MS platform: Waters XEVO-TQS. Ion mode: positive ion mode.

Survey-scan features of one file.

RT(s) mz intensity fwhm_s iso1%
41 165.810 5.5e6 54 -
44 343.142 2.7e7 13 -
44 427.065 1.4e7 9 -
44 155.310 5.6e6 44 -
47 216.130 8.4e6 73 -
47 443.260 7.4e6 13 -
47 216.258 6.1e6 44 -
47 216.194 6.0e6 22 -
47 159.088 5.8e6 28 -
47 143.786 5.4e6 28 -
47 332.707 5.4e6 35 -
47 215.746 5.2e6 25 -
47 360.170 5.2e6 35 -
54 121.890 6.5e6 32 -
54 122.082 5.7e6 54 -
60 117.857 8.1e6 19 -
73 145.003 1.3e7 51 -
73 233.096 1.1e7 51 -
73 233.031 1.1e7 51 -
73 210.625 1.0e7 28 -
73 211.265 1.0e7 35 -
73 232.839 9.5e6 54 -
73 233.224 9.4e6 54 -
73 251.597 9.1e6 28 -
73 252.301 7.6e6 32 -
73 228.230 7.2e6 38 -
73 233.352 6.8e6 51 -
73 210.561 6.4e6 35 -
73 234.760 6.1e6 19 -
76 145.195 1.3e7 44 -
76 144.683 1.3e7 51 -
76 232.903 1.2e7 47 -
76 251.917 1.2e7 35 -
76 232.967 1.1e7 47 -
76 233.160 1.0e7 51 -
76 227.846 8.3e6 38 -
76 251.533 6.9e6 25 -
76 172.980 5.7e6 47 -
76 227.718 5.5e6 22 -
79 141.866 1.6e7 51 -
